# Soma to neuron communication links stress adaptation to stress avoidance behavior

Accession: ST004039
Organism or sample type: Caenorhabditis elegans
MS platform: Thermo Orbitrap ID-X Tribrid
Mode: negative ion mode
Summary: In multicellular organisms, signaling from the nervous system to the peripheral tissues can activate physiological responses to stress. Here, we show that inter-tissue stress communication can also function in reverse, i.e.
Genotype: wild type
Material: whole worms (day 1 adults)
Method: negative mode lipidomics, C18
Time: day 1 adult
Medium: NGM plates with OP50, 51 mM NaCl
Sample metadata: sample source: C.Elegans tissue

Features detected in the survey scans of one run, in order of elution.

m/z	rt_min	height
505.2652	1.21	1.0e5
431.1838	1.21	1.0e5
519.2445	1.21	1.0e5
577.3224	1.21	9.8e4
427.1971	1.21	9.6e4
325.1841	1.21	9.5e4
461.2753	1.21	9.4e4
311.1685	1.21	8.8e4
391.1607	1.21	8.6e4
477.1965	1.21	8.5e4
491.2862	1.21	8.4e4
549.2913	1.21	7.9e4
459.2959	1.21	7.6e4
501.2121	1.21	7.4e4
441.2853	1.21	7.3e4
457.2071	1.21	7.3e4
492.9779	1.21	7.2e4
375.2389	1.21	7.1e4
435.2598	1.21	6.9e4
272.1219	1.21	6.1e4
485.2754	1.21	6.1e4
469.3531	1.21	6.0e4
448.1738	1.24	3.4e5
371.0472	1.24	3.2e5
421.1549	1.24	2.8e5
313.2382	1.24	2.4e5
473.2829	1.24	2.3e5
291.0908	1.24	1.7e5
510.9889	1.24	1.4e5
393.2125	1.24	1.2e5
508.0304	1.24	1.0e5
318.1639	1.24	1.0e5
448.0630	1.24	8.0e4
315.2175	1.24	7.9e4
411.2379	1.24	7.4e4
476.2780	1.24	7.3e4
539.2706	1.24	7.1e4
371.1341	1.24	6.9e4
436.1822	1.24	6.1e4
431.0680	1.24	5.8e4
325.1478	1.26	1.1e5
470.1872	1.26	7.5e4
346.1585	1.26	6.9e4
514.0177	1.29	8.2e4
368.0882	1.31	4.4e5
499.0921	1.31	1.3e5
531.1571	1.31	8.6e4
448.0949	1.34	2.4e5
413.1964	1.34	2.1e5
294.1237	1.34	1.9e5
279.1089	1.34	1.3e5
421.0758	1.34	1.1e5
423.0727	1.34	5.9e4
498.2622	1.36	4.8e5
447.0634	1.36	2.3e5
346.2595	1.36	8.9e4
355.1396	1.36	8.0e4
449.0601	1.36	5.2e4
424.2466	1.39	1.2e5
267.1964	1.41	1.1e5
474.2621	1.44	3.6e5
449.0934	1.44	6.2e4
574.3147	1.49	1.8e5
293.1392	1.52	3.1e5
467.2431	1.52	1.5e5
547.0767	1.52	1.1e5
472.2466	1.52	5.3e4
450.2622	1.54	5.2e5
494.2884	1.54	1.2e5
447.0832	1.54	6.5e4
428.2076	1.57	7.8e4
334.9194	1.57	7.3e4
394.9404	1.57	5.6e4
336.9167	1.57	5.5e4
361.1324	1.59	5.4e5
442.1386	1.59	1.3e5
415.1196	1.59	7.7e4
296.1138	1.59	7.6e4
525.2008	1.59	7.0e4
315.1964	1.62	4.8e5
313.0783	1.62	3.0e5
379.1431	1.62	1.5e5
439.1643	1.62	9.5e4
297.0470	1.62	9.5e4
314.0773	1.62	6.4e4
438.2623	1.62	6.2e4
493.1360	1.62	5.3e4
315.2539	1.64	1.1e5
326.2335	1.64	5.7e4
391.2849	1.64	5.6e4
353.0910	1.67	4.5e5
350.2333	1.69	1.2e5
754.3929	1.69	7.8e4
311.1685	1.72	9.9e4
453.1564	1.72	7.4e4
508.0616	1.72	6.4e4
507.0303	1.74	2.8e5
476.2779	1.74	2.5e5
445.0660	1.74	2.0e5
509.0270	1.74	7.8e4
313.1806	1.74	5.8e4
682.3332	1.77	2.2e5
301.2171	1.77	1.8e5
603.3038	1.77	7.9e4
311.1499	1.77	7.7e4
272.2310	1.77	6.9e4
764.3363	1.77	6.3e4
274.1012	1.77	5.9e4
575.3436	1.77	5.5e4
254.2124	1.77	5.3e4
314.2336	1.80	3.9e5
586.3148	1.80	8.0e4
283.0795	1.80	5.5e4
580.2657	1.82	1.5e5
526.2937	1.82	1.1e5
277.2171	1.82	5.8e4
389.1449	1.82	5.6e4
293.1755	1.82	5.3e4
471.2960	1.82	5.2e4
271.2277	1.85	3.9e5
538.3149	1.85	1.6e5
683.3364	1.85	6.7e4
302.2336	1.87	4.0e5
383.1381	1.87	3.9e5
324.1160	1.87	1.3e5
475.1146	1.87	1.3e5
698.3669	1.87	1.1e5
296.2230	1.87	6.6e4
485.3115	1.87	5.5e4
630.3868	1.87	5.4e4
591.3384	1.87	5.4e4
446.0662	1.90	5.9e4
317.2120	1.92	3.8e5
421.2262	1.92	3.4e5
276.1604	1.95	8.2e4
353.2523	1.95	5.3e4
474.2623	1.97	4.4e5
464.2779	1.97	2.0e5
436.2466	1.97	1.5e5
303.1534	1.97	7.5e4
365.1094	1.97	6.7e4
302.9848	1.97	5.7e4
462.2623	2.00	1.1e5
340.2490	2.00	5.7e4
293.2121	2.02	4.1e5
526.3147	2.02	2.8e5
526.2576	2.02	1.4e5
501.0992	2.02	1.3e5
564.3303	2.05	1.3e5
376.2489	2.07	2.0e5
964.5177	2.07	5.3e4
376.1691	2.07	5.2e4
325.1841	2.10	1.7e5
293.1793	2.12	5.3e5
424.2466	2.12	5.2e5
321.2433	2.12	3.6e5
680.3567	2.12	6.5e4
450.2623	2.15	3.3e5
268.2281	2.15	1.2e5
346.1445	2.15	1.0e5
390.2646	2.15	5.5e4
551.3071	2.15	5.3e4
352.2490	2.18	2.0e5
644.4024	2.18	1.1e5
351.1660	2.18	1.1e5
605.3179	2.18	6.6e4
369.2101	2.18	5.5e4
473.2830	2.20	3.0e5
317.1544	2.20	9.1e4
310.2386	2.20	7.9e4
552.3303	2.23	3.9e5
374.0437	2.23	1.7e5
375.0417	2.23	1.3e5
582.2810	2.23	7.6e4
610.4181	2.23	5.3e4
758.4242	2.23	5.2e4
350.2366	2.25	1.3e5
372.2752	2.25	1.2e5
312.2543	2.25	8.7e4
684.3487	2.25	7.1e4
379.2466	2.25	5.2e4
435.1512	2.28	4.9e5
309.2433	2.28	8.2e4
516.1575	2.28	6.0e4
489.1387	2.28	5.7e4
378.2646	2.30	3.9e5
750.3979	2.30	8.7e4
308.1216	2.33	5.0e5
283.2277	2.33	2.1e5
478.2934	2.33	6.2e4
292.0901	2.33	6.1e4
285.2434	2.35	4.5e5
295.2277	2.35	4.4e5
361.1324	2.35	3.4e5
764.4136	2.35	1.3e5
257.2120	2.35	1.1e5
383.1379	2.35	6.6e4
433.3167	2.35	6.2e4
658.4179	2.35	6.0e4
478.2569	2.35	5.6e4
